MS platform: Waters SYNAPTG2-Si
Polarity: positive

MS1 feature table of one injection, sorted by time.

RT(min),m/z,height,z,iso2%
10.60,515.246,1.5e3,-,-
10.60,359.203,1.4e3,-,-
10.62,327.291,6.6e3,-,-
10.62,267.161,4.3e3,-,-
10.62,265.106,2.8e3,-,-
10.62,251.166,2.6e3,-,-
10.62,296.224,2.1e3,-,-
10.62,373.126,2.1e3,-,-
10.62,489.267,2.0e3,-,-
10.62,399.274,2.0e3,-,-
10.62,439.228,2.0e3,-,-
10.62,423.308,2.0e3,-,-
10.62,476.307,1.9e3,-,-
10.62,577.284,1.8e3,-,-
10.62,343.127,1.8e3,-,-
10.63,441.311,2.7e3,-,-
10.63,409.263,2.7e3,-,-
10.63,443.263,1.8e3,-,-
10.63,387.201,1.8e3,-,-
10.63,349.234,1.6e3,-,-
10.63,469.386,1.6e3,-,-
10.63,363.293,1.5e3,-,-
10.65,283.157,3.3e3,-,-
10.65,253.177,2.5e3,-,-
10.65,351.181,2.3e3,-,-
10.65,489.243,2.2e3,-,-
10.65,484.276,1.7e3,-,-
10.65,270.316,1.5e3,-,-
10.65,542.319,1.4e3,-,-
10.67,258.279,3.9e3,-,-
10.67,425.366,2.8e3,-,-
10.67,317.198,1.9e3,-,-
10.67,299.094,1.8e3,-,-
10.67,153.055,1.7e3,-,-
10.67,233.154,1.6e3,-,-
10.67,399.313,1.5e3,-,-
10.67,219.174,1.5e3,-,-
10.68,295.193,3.3e3,-,-
10.68,403.378,2.2e3,-,-
10.68,427.183,2.0e3,-,-
10.68,263.162,1.9e3,-,-
10.68,392.229,1.7e3,-,-
10.68,313.111,1.7e3,-,-
10.68,390.249,1.6e3,-,-
10.68,379.214,1.6e3,-,-
10.68,512.416,1.4e3,-,-
10.70,383.216,3.8e3,-,-
10.70,309.173,3.6e3,-,-
10.70,443.227,2.8e3,-,-
10.70,327.139,2.7e3,-,-
10.70,301.211,2.2e3,-,-
10.70,389.167,2.0e3,-,-
10.70,476.304,1.9e3,-,-
10.70,215.127,1.7e3,-,-
10.70,191.179,1.7e3,-,-
10.70,165.127,1.7e3,-,-
10.72,417.208,4.4e3,-,-
10.72,413.362,3.6e3,-,-
10.72,445.200,2.5e3,-,-
10.72,409.271,2.2e3,-,-
10.72,487.252,2.2e3,-,-
10.72,187.149,1.9e3,-,-
10.72,245.138,1.8e3,-,-
10.72,463.203,1.8e3,-,-
10.72,423.239,1.7e3,-,-
10.72,321.206,1.6e3,-,-
10.72,285.168,1.6e3,-,-
10.72,467.376,1.6e3,-,-
10.72,536.169,1.6e3,-,-
10.74,459.348,1.1e4,1,-
10.74,421.330,5.6e3,-,-
10.74,311.147,5.4e3,-,-
10.74,399.348,4.2e3,-,-
10.74,439.380,3.6e3,-,-
10.74,499.341,3.5e3,-,-
10.74,339.143,3.4e3,-,-
10.74,313.163,3.2e3,-,-
10.74,381.225,3.1e3,-,-
10.74,351.177,2.5e3,-,-
10.74,427.234,2.2e3,-,-
10.74,579.286,2.0e3,-,-
10.74,286.246,2.0e3,-,-
10.74,317.166,1.9e3,-,-
10.74,393.213,1.6e3,-,-
10.74,379.178,1.4e3,-,-
10.74,565.284,1.4e3,-,-
10.74,589.312,1.4e3,-,-
10.75,409.223,2.2e3,-,-
10.75,339.214,2.2e3,-,-
10.75,431.171,1.9e3,-,-
10.75,379.247,1.8e3,-,-
10.75,442.270,1.7e3,-,-
10.75,343.126,1.6e3,-,-
10.75,515.314,1.4e3,-,-
10.77,507.243,2.1e3,-,-
10.77,310.205,1.6e3,-,-
10.77,213.110,1.5e3,-,-
10.77,251.048,1.5e3,-,-
10.79,455.227,3.0e3,-,-
10.79,439.233,2.7e3,-,-
10.79,315.190,2.5e3,-,-
10.79,411.270,2.5e3,-,-
10.79,449.359,2.4e3,-,-
10.79,335.186,2.1e3,-,-
10.79,213.148,1.9e3,-,-
10.79,396.278,1.8e3,-,-
10.79,479.369,1.7e3,-,-
10.79,545.289,1.7e3,-,-
10.79,365.158,1.5e3,-,-
10.79,408.224,1.4e3,-,-
10.79,545.259,1.4e3,-,-
10.80,457.238,3.5e3,-,-
10.80,503.244,2.9e3,-,-
10.80,489.225,2.7e3,-,-
10.80,495.405,2.7e3,-,-
10.80,413.169,2.4e3,-,-
10.80,279.197,2.2e3,-,-
10.80,529.269,2.0e3,-,-
10.80,396.266,1.8e3,-,-
10.80,393.231,1.8e3,-,-
10.80,439.273,1.8e3,-,-
10.80,296.227,1.7e3,-,-
10.80,336.202,1.5e3,-,-
10.82,295.190,3.5e3,-,-
10.82,401.222,2.8e3,-,-
10.82,373.130,2.3e3,-,-
10.82,469.245,2.2e3,-,-
10.82,367.322,1.9e3,-,-
10.82,237.182,1.8e3,-,-
10.82,257.212,1.8e3,-,-
10.82,440.252,1.6e3,-,-
10.82,499.288,1.5e3,-,-
10.82,375.202,1.5e3,-,-
10.84,357.187,4.3e3,-,-
10.84,447.347,4.3e3,-,-
10.84,283.163,3.6e3,-,-
10.84,471.227,2.3e3,-,-
10.84,355.212,2.0e3,-,-
10.84,441.392,2.0e3,-,-
10.84,499.249,1.8e3,-,-
10.84,410.240,1.7e3,-,-
10.84,515.246,1.7e3,-,-
10.86,425.220,3.4e3,-,-
10.86,443.219,2.5e3,-,-
10.86,277.215,2.2e3,-,-
10.86,297.209,2.2e3,-,-
10.86,485.233,1.9e3,-,-
10.86,455.334,1.8e3,-,-
10.86,310.237,1.8e3,-,-
10.86,469.343,1.7e3,-,-
10.86,371.236,1.6e3,-,-
10.86,263.126,1.5e3,-,-
10.86,313.424,1.5e3,-,-
10.86,509.402,1.5e3,-,-
10.86,363.290,1.4e3,-,-
10.86,431.319,1.4e3,-,-
10.86,455.270,1.3e3,-,-
10.87,397.187,3.1e3,-,-
10.87,349.190,2.6e3,-,-
10.87,409.264,2.6e3,-,-
10.87,383.167,2.3e3,-,-
10.87,475.248,2.3e3,-,-
10.87,483.378,2.0e3,-,-
10.87,507.236,1.9e3,-,-
10.87,257.172,1.9e3,-,-
10.87,353.231,1.6e3,-,-
10.87,326.200,1.5e3,-,-
10.87,233.154,1.5e3,-,-
10.89,267.191,5.3e3,-,-
10.89,487.245,2.4e3,-,-
10.89,441.213,2.3e3,-,-
10.89,351.182,2.3e3,-,-
10.89,519.244,1.9e3,-,-
10.89,317.160,1.8e3,-,-
10.89,408.332,1.6e3,-,-
10.89,420.260,1.6e3,-,-
10.89,379.210,1.5e3,-,-
10.89,131.084,1.4e3,-,-
10.91,326.379,1.2e4,1,-
10.91,332.332,8.3e3,1,-
10.91,365.193,2.4e3,-,-
10.91,411.196,2.3e3,-,-
10.91,277.142,2.1e3,-,-
10.91,469.332,1.9e3,-,-
10.91,432.279,1.9e3,-,-
10.91,449.184,1.7e3,-,-
10.91,319.225,1.5e3,-,-
10.91,485.272,1.5e3,-,-
10.92,325.200,2.7e3,-,-
10.92,279.193,2.5e3,-,-
10.92,311.218,1.8e3,-,-
10.92,289.162,1.6e3,-,-
10.92,313.329,1.5e3,-,-
10.92,177.163,1.5e3,-,-
10.92,390.248,1.4e3,-,-
10.94,340.359,8.5e3,1,-
10.94,393.333,3.2e3,-,-
10.94,411.202,2.7e3,-,-
10.94,295.116,2.7e3,-,-
10.94,435.345,2.7e3,-,-
10.94,445.199,2.6e3,-,-
10.94,373.126,2.3e3,-,-
10.94,505.398,1.8e3,-,-
10.94,563.301,1.8e3,-,-
10.94,325.123,1.7e3,-,-
10.94,255.225,1.7e3,-,-
10.94,213.112,1.6e3,-,-
10.94,437.253,1.5e3,-,-
10.94,457.196,1.3e3,-,-
10.96,311.186,3.2e3,-,-
10.96,313.160,3.1e3,-,-
10.96,327.320,2.9e3,-,-
10.96,487.250,2.5e3,-,-
10.96,343.130,1.5e3,-,-
10.96,151.075,1.5e3,-,-
10.96,189.163,1.5e3,-,-
10.98,357.150,4.0e3,-,-
10.98,267.160,3.9e3,-,-
10.98,365.234,2.1e3,-,-
10.98,107.085,1.7e3,-,-
10.98,265.217,1.6e3,-,-
10.98,336.208,1.5e3,-,-
10.98,236.114,1.4e3,-,-
10.98,359.211,1.4e3,-,-
10.98,542.319,1.3e3,-,-
10.99,409.259,2.6e3,-,-
10.99,337.211,2.4e3,-,-
10.99,513.269,2.1e3,-,-
10.99,369.149,2.0e3,-,-
10.99,379.246,2.0e3,-,-
10.99,301.211,1.8e3,-,-
10.99,563.293,1.7e3,-,-
10.99,561.285,1.7e3,-,-
10.99,411.308,1.6e3,-,-
11.01,337.166,2.8e3,-,-
11.01,249.149,2.5e3,-,-
11.01,353.339,2.2e3,-,-
11.01,495.272,2.2e3,-,-
11.01,466.267,1.8e3,-,-
11.01,257.175,1.8e3,-,-
11.01,245.139,1.8e3,-,-
11.01,498.290,1.7e3,-,-
11.01,371.239,1.6e3,-,-
11.01,399.320,1.5e3,-,-
11.01,485.279,1.5e3,-,-
11.01,450.267,1.4e3,-,-
11.04,285.274,9.8e3,-,-
11.04,427.258,2.2e3,-,-
11.04,501.267,2.0e3,-,-
11.04,431.194,1.8e3,-,-
11.04,467.262,1.7e3,-,-
11.04,98.984,1.7e3,-,-
11.06,441.258,3.0e3,-,-
11.06,397.223,2.7e3,-,-
11.06,443.224,2.7e3,-,-
11.06,271.229,2.5e3,-,-
11.06,423.343,2.3e3,-,-
11.06,467.374,2.2e3,-,-
11.06,502.352,1.9e3,-,-
11.06,334.187,1.7e3,-,-
11.06,285.169,1.5e3,-,-
11.06,219.175,1.3e3,-,-
11.07,383.206,3.8e3,-,-
11.07,459.215,2.4e3,-,-
11.07,315.185,2.4e3,-,-
11.07,387.175,2.1e3,-,-
11.07,241.105,2.1e3,-,-
11.07,368.246,2.0e3,-,-
11.07,402.165,1.6e3,-,-
11.07,393.205,1.5e3,-,-
11.09,368.390,4.2e3,-,-
11.09,281.211,2.1e3,-,-
11.09,397.368,2.0e3,-,-
11.09,393.229,1.6e3,-,-
11.09,247.131,1.6e3,-,-
11.09,407.318,1.6e3,-,-
11.09,482.406,1.5e3,-,-
11.09,469.357,1.4e3,-,-
11.09,440.247,1.4e3,-,-
11.09,316.208,1.3e3,-,-
11.11,353.193,3.7e3,-,-
11.11,455.223,2.8e3,-,-
11.11,489.237,2.7e3,-,-
11.11,437.358,1.9e3,-,-
11.11,453.248,1.7e3,-,-
11.11,379.215,1.7e3,-,-
11.11,449.190,1.5e3,-,-
11.11,499.282,1.5e3,-,-
11.12,367.209,3.0e3,-,-
11.12,355.207,2.1e3,-,-
11.12,301.207,1.8e3,-,-
11.12,341.269,1.7e3,-,-
11.12,263.127,1.6e3,-,-
11.14,271.225,2.6e3,-,-
11.14,295.118,2.5e3,-,-
11.14,495.266,2.5e3,-,-
11.14,409.222,2.4e3,-,-
11.14,408.331,1.5e3,-,-
11.14,399.315,1.5e3,-,-
11.16,353.159,3.3e3,-,-
11.16,395.208,3.0e3,-,-
11.16,484.279,2.0e3,-,-
11.16,315.140,1.7e3,-,-
11.16,411.307,1.6e3,-,-
11.16,371.278,1.5e3,-,-
11.16,326.199,1.4e3,-,-
11.18,282.281,8.1e3,-,-
11.18,443.225,2.5e3,-,-
11.18,339.219,2.1e3,-,-
11.18,289.158,1.8e3,-,-
11.18,191.143,1.5e3,-,-
11.18,313.424,1.3e3,-,-
11.19,307.191,2.7e3,-,-
11.19,349.184,2.1e3,-,-
11.19,277.144,2.1e3,-,-
11.19,237.184,2.1e3,-,-
11.19,313.122,1.9e3,-,-
11.19,453.283,1.3e3,-,-
11.21,476.303,2.1e3,-,-
11.21,245.227,1.9e3,-,-
11.21,301.301,1.9e3,-,-
11.21,281.212,1.8e3,-,-
11.21,215.130,1.8e3,-,-
11.21,396.259,1.8e3,-,-
11.21,408.223,1.6e3,-,-
11.21,258.252,1.6e3,-,-
11.23,367.172,3.2e3,-,-
11.23,415.237,2.2e3,-,-
11.23,502.348,2.0e3,-,-
11.23,242.211,1.7e3,-,-
11.23,299.223,1.6e3,-,-
11.23,228.232,1.6e3,-,-
11.23,256.298,1.6e3,-,-
11.23,563.264,1.6e3,-,-
11.23,453.215,1.5e3,-,-
11.23,251.047,1.4e3,-,-
11.24,371.322,3.2e3,-,-
11.24,483.257,2.0e3,-,-
11.24,367.333,1.8e3,-,-
11.24,349.238,1.7e3,-,-
11.24,221.155,1.5e3,-,-
11.26,355.173,4.0e3,-,-
11.26,309.168,3.5e3,-,-
11.26,315.189,2.7e3,-,-
11.26,251.164,2.7e3,-,-
11.26,425.253,2.4e3,-,-
11.26,255.224,1.7e3,-,-
11.26,440.249,1.5e3,-,-
11.26,385.336,1.4e3,-,-
11.28,254.285,4.0e3,-,-
11.28,351.182,3.0e3,-,-
11.28,371.233,1.8e3,-,-
11.28,315.143,1.7e3,-,-
11.28,375.200,1.5e3,-,-
11.30,107.049,1.0e4,-,-
11.30,341.194,2.8e3,-,-
11.30,383.239,2.6e3,-,-
11.30,383.161,2.1e3,-,-
11.30,563.299,1.9e3,-,-
11.30,489.272,1.8e3,-,-
11.30,413.167,1.7e3,-,-
11.30,467.267,1.7e3,-,-
11.30,177.163,1.6e3,-,-
11.30,390.248,1.6e3,-,-
11.31,553.462,6.5e3,1,-
11.31,295.152,4.3e3,-,-
11.31,267.160,4.2e3,-,-
11.31,495.269,2.6e3,-,-
11.31,147.080,2.3e3,-,-
11.31,219.174,2.0e3,-,-
11.31,502.356,2.0e3,-,-
11.31,442.266,1.8e3,-,-
11.31,349.234,1.7e3,-,-
11.31,439.344,1.6e3,-,-
11.31,121.065,1.6e3,-,-
11.31,327.297,1.5e3,-,-
11.31,449.186,1.4e3,-,-
11.33,267.188,4.4e3,-,-
11.33,431.216,3.3e3,-,-
11.33,325.202,2.4e3,-,-
11.33,271.189,2.3e3,-,-
11.33,351.217,2.2e3,-,-
11.33,427.268,2.1e3,-,-
11.33,441.205,2.1e3,-,-
11.33,421.329,2.1e3,-,-
11.33,249.150,1.9e3,-,-
11.33,437.358,1.6e3,-,-
11.35,401.218,3.6e3,-,-
11.35,441.313,2.6e3,-,-
11.35,423.275,2.0e3,-,-
11.35,432.283,1.9e3,-,-
11.35,517.266,1.8e3,-,-
11.35,285.171,1.7e3,-,-
11.35,173.132,1.6e3,-,-
11.35,299.109,1.6e3,-,-
11.35,339.251,1.5e3,-,-
11.35,595.284,1.4e3,-,-
11.36,415.194,3.8e3,-,-
11.36,411.200,2.6e3,-,-
11.36,315.184,2.5e3,-,-
